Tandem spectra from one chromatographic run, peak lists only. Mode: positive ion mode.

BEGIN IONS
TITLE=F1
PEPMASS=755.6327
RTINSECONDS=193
59.0647 3
329.2435 8
367.2812 2
411.1276 1
411.2448 24
695.3972 1
695.4326 1
695.5106 5
697.5502 1
755.6339 100
END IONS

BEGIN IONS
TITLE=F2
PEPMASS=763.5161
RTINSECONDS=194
309.2083 12
383.2466 7
401.2573 5
419.2246 5
616.4356 2
635.4951 8
653.5021 12
690.4622 5
727.5435 23
763.5146 100
END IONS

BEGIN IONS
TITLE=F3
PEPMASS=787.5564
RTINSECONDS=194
309.2085 23
383.2438 7
401.2599 4
443.2666 82
635.4936 9
653.5005 9
667.4952 2
667.5330 2
727.5396 34
787.5624 100
END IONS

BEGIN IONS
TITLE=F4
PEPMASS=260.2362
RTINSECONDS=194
98.9757 24
139.9990 9
146.0935 2
147.1051 7
158.9940 12
159.0333 6
160.1147 3
200.0214 3
200.0596 4
260.2365 100
END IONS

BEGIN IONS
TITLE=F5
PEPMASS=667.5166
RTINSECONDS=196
282.3159 11
309.2048 21
323.2272 7
323.2616 3
383.2446 3
607.4678 3
607.4946 5
607.5223 3
631.6049 11
667.5161 100
END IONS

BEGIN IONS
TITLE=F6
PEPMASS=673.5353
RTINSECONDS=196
227.1254 6
282.3127 21
283.3083 5
283.3222 8
329.2421 100
367.2713 7
367.2882 9
468.3751 8
638.4565 8
673.5372 100
END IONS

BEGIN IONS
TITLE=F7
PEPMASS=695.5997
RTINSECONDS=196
270.3167 6
310.3195 4
350.2863 3
351.3118 88
413.2726 5
580.5268 34
580.5560 6
635.4028 16
635.4289 5
695.5996 100
END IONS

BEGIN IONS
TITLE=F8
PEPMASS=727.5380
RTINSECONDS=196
309.2147 12
323.2250 6
342.3695 8
383.2449 5
383.2618 4
443.2665 23
607.5020 6
667.4641 4
667.5162 100
727.5314 13
END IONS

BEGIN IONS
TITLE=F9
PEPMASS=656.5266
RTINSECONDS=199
133.0860 2
177.1071 1
270.3149 48
271.3191 37
313.3084 1
357.3384 2
515.3171 1
639.3091 1
639.5090 18
656.5298 100
END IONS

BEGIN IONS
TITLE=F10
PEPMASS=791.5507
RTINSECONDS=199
267.2603 1
270.3090 4
401.2132 2
406.3609 2
605.5535 1
605.5770 3
606.5557 67
731.3138 1
783.0396 5
791.5590 100
END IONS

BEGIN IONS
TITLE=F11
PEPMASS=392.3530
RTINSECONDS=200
71.0863 2
113.1325 3
149.0228 100
150.0254 51
167.0325 13
168.0363 6
262.1525 3
279.1609 5
280.1614 8
392.3497 5
END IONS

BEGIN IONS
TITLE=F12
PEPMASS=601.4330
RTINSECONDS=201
271.3300 23
413.3214 9
416.2594 24
454.3523 12
481.2239 13
495.2037 6
541.2381 25
541.2598 23
541.3282 13
601.4285 100
END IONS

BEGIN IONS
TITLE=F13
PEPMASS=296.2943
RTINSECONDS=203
121.0293 3
149.0229 100
205.0847 20
279.1574 24
296.2940 46
END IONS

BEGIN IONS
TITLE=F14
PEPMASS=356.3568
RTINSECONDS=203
59.0677 4
69.0731 4
85.1071 3
270.3270 5
284.2938 8
321.3243 5
338.3466 11
338.3762 100
339.3089 4
339.3290 31
END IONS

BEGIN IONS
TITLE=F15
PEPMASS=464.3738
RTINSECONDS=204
74.0973 100
124.9988 29
184.0716 20
270.3250 35
284.2926 11
306.2781 26
310.3073 12
423.3195 97
431.0868 10
447.3779 14
END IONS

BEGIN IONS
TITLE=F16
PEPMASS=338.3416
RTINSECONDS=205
59.0629 46
60.0653 10
60.0830 16
149.0298 5
190.9469 4
255.1450 10
256.2747 12
268.2919 7
320.3020 11
338.3385 100
END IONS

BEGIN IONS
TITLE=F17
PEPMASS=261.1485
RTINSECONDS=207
98.9782 100
140.0042 20
141.0085 20
159.0361 29
159.9946 29
201.0311 72
220.0551 17
243.1753 27
244.2086 27
261.1476 18
END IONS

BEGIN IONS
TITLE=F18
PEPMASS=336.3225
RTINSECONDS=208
58.0653 1
123.0832 4
149.0325 7
150.0250 6
191.0181 10
318.3130 31
319.2101 7
319.2605 2
336.3265 100
END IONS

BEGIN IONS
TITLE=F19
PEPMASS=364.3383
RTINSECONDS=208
139.0697 10
149.0252 25
165.0272 10
209.1455 7
251.1929 63
251.2067 17
252.2023 100
306.2797 18
329.2578 15
347.3049 23
END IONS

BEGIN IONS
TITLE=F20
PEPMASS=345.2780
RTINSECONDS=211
149.0568 14
284.2848 15
284.2979 9
285.1665 33
285.2961 100
304.3127 22
328.0197 13
328.0789 64
328.2188 9
345.2813 65
END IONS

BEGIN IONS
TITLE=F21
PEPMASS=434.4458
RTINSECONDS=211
311.2912 16
381.3002 7
393.2879 7
399.2304 9
399.3230 15
407.4257 12
407.4462 9
417.2505 6
417.3320 8
434.4416 100
END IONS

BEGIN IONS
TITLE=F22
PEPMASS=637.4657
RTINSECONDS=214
177.1101 4
282.3083 6
298.3096 18
299.3160 7
339.3479 7
340.3248 7
340.3565 77
340.4000 6
628.9491 13
637.4705 100
END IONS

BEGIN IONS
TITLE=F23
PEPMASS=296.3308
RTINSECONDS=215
69.0718 1
83.0875 1
97.1023 1
121.0291 2
149.0233 67
205.0854 11
279.1599 11
296.3326 100
END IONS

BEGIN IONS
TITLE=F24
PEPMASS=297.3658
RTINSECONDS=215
57.0742 4
83.0869 3
84.0920 3
97.1008 6
149.0232 100
150.0274 91
205.0837 11
206.0871 30
256.2619 6
280.1633 37
END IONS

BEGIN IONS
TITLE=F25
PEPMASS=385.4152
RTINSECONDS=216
88.1133 100
298.3105 20
367.3749 2
368.3636 3
385.4153 50
END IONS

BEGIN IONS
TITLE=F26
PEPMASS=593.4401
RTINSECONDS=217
133.0881 4
177.1081 3
279.1575 3
284.2929 13
296.2942 3
296.3308 100
298.3078 17
584.9281 18
585.4404 3
593.4414 72
END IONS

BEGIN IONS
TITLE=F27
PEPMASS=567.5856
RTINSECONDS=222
111.0916 7
270.2790 100
270.3144 44
284.2939 20
298.3109 59
298.3456 15
567.5880 64
END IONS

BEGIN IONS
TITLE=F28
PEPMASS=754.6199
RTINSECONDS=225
297.3345 1
298.3114 16
298.3460 30
345.1586 1
401.2198 6
457.2847 15
458.2891 1
459.2971 1
754.6115 100
END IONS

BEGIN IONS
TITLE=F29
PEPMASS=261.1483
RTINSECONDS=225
98.9770 100
99.9816 40
107.0509 41
135.0810 23
139.9997 50
158.9993 6
159.0318 17
160.0379 45
177.1335 6
191.1453 6
END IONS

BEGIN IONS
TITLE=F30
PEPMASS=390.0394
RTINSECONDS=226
72.0894 15
111.0471 41
129.0576 29
149.0184 100
355.2439 16
372.3280 33
373.3181 67
END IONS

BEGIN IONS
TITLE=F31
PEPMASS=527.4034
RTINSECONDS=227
71.0629 4
85.1032 2
133.0842 4
133.0966 2
221.1382 6
335.2137 6
392.7408 3
518.8840 36
518.9050 10
527.4088 100
END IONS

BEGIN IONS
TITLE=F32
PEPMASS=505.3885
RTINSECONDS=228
89.0659 2
115.0872 4
133.0844 5
177.1089 6
221.1375 2
362.2294 7
400.3082 3
459.2490 3
496.8788 38
505.3907 100
END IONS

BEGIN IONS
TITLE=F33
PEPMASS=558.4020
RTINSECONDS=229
59.0626 1
102.1255 21
401.2154 15
401.2301 6
558.4049 100
END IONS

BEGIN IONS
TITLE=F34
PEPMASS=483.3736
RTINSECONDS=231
89.0632 4
133.0878 11
177.1089 4
340.2102 15
396.3806 4
425.4304 4
459.2776 7
474.8578 42
474.8907 12
483.3782 100
END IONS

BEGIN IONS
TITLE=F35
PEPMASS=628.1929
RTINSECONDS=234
223.0635 25
266.9983 18
281.0513 16
297.0807 9
341.0191 15
355.0691 77
371.0992 100
429.0877 14
445.1167 25
628.1977 86
END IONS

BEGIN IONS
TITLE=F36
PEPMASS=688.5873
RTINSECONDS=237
149.0213 18
279.1640 5
284.3315 34
298.3088 100
298.3420 22
391.2782 41
392.2853 8
393.2872 10
653.4619 7
688.5939 50
END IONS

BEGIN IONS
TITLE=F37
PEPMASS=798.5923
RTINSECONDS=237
149.0233 18
167.0318 9
261.1408 2
261.1545 3
279.1565 7
284.3314 14
391.2835 100
408.3079 5
780.5318 3
798.5829 19
END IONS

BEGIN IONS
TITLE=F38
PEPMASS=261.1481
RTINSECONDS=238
98.9746 100
99.9788 18
140.0078 43
144.9261 29
160.0440 23
187.1215 8
244.1538 28
END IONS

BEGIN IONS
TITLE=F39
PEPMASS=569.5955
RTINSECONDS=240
272.2935 68
284.3280 36
285.3297 28
285.3543 7
286.3393 14
298.3093 100
552.4373 12
569.5919 35
END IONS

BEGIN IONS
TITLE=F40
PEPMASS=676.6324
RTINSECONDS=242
284.3306 75
285.3341 100
286.3364 40
END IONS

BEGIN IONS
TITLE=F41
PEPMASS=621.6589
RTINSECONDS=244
284.3302 100
338.3420 26
621.6646 21
END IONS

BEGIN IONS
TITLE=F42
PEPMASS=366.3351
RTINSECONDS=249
88.1136 100
110.0609 4
348.3258 17
366.3359 43
END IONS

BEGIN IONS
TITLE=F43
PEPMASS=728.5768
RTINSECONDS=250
133.0858 2
284.3297 6
337.3327 1
338.3430 15
338.3796 3
341.3519 1
391.2885 1
710.5454 1
711.5630 9
728.5870 100
END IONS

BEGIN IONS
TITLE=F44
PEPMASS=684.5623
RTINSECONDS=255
284.3336 9
294.3223 3
341.0224 3
406.3561 3
521.3026 4
543.3295 4
543.3508 5
602.4150 9
667.5394 11
684.5604 100
END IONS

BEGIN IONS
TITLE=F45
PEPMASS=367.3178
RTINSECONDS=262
88.1122 100
89.1169 40
280.1018 7
311.2410 3
322.3020 4
325.3224 6
339.3560 6
349.3275 13
349.3437 5
END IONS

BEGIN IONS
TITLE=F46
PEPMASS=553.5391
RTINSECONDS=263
59.0613 3
133.0842 4
284.3326 11
477.4744 11
478.4766 5
493.9221 5
495.4546 9
495.4875 100
535.4451 9
536.4643 47
END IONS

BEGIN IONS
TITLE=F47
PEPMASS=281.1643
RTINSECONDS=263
66.0412 3
121.0287 4
123.0312 4
149.0224 56
150.0260 87
151.0279 100
205.0764 2
206.0859 8
207.0918 20
281.1664 30
END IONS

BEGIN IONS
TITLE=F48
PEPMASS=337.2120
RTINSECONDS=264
59.0627 100
236.1355 3
279.1076 2
337.2145 78
END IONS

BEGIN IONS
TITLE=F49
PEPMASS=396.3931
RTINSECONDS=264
59.0638 65
254.2823 22
326.3466 87
336.3585 22
338.3399 100
354.3480 26
378.3598 31
378.3989 27
379.3264 23
379.3534 28
END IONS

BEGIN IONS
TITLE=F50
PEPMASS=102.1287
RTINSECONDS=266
58.0686 2
60.0476 95
60.0836 22
61.0674 2
74.0981 2
102.1286 100
END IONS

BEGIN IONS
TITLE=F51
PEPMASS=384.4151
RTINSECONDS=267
284.2941 16
288.9302 15
296.2943 100
302.1408 37
310.3070 32
324.3226 10
328.3557 17
366.3761 34
366.4113 15
367.3673 100
END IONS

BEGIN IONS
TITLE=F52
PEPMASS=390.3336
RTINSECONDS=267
117.0565 2
129.0535 3
130.0559 4
149.0209 5
167.0313 5
239.2480 5
279.1582 3
341.2941 4
373.3250 11
390.3304 100
END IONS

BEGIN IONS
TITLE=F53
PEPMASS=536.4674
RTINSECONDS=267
147.0679 2
199.1200 1
270.3054 5
281.0575 3
298.3541 4
441.1258 5
476.2464 4
519.4639 8
536.4693 100
END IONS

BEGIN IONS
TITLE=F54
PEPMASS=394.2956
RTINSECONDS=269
116.1492 22
127.0811 13
149.0226 67
150.0290 83
151.0275 88
152.0301 59
169.0454 23
195.1178 35
377.2639 100
377.3177 11
END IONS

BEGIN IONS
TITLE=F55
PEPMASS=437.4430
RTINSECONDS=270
88.1132 16
100.1134 22
149.0204 22
261.0395 31
375.2796 20
376.2898 15
377.1271 100
377.2866 96
420.3273 21
437.4395 92
END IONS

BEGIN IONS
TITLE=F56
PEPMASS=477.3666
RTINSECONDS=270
59.0622 20
59.0699 3
140.0663 3
149.0610 2
376.2886 49
419.3775 2
436.3075 64
442.2811 8
477.3633 100
END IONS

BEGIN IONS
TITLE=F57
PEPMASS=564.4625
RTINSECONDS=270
149.0226 4
249.2312 7
284.3247 11
284.3385 7
285.3334 27
286.3095 100
546.3829 4
546.5253 5
547.3275 3
564.4687 30
END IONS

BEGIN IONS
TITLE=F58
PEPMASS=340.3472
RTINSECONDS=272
254.2836 100
270.3129 4
280.2994 10
284.2912 4
296.2943 3
298.3106 54
305.3123 6
323.3222 8
END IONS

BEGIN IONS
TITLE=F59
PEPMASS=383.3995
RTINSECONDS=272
81.0723 6
149.1318 5
301.1416 100
309.3104 6
309.3359 5
338.3381 13
365.3145 4
365.3610 6
366.3465 6
383.4007 62
END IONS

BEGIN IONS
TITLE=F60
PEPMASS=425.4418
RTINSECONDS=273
88.1131 100
281.2971 5
282.3268 8
299.3074 7
326.3480 27
393.3636 5
407.3954 11
408.3422 16
408.3683 30
408.4028 10
END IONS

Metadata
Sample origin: Mus musculus
This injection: strain: C57BL/6; material: dorsal root ganglia; treatment: high-fat diet plus streptozotocin; time: 16 weeks of age
Dataset: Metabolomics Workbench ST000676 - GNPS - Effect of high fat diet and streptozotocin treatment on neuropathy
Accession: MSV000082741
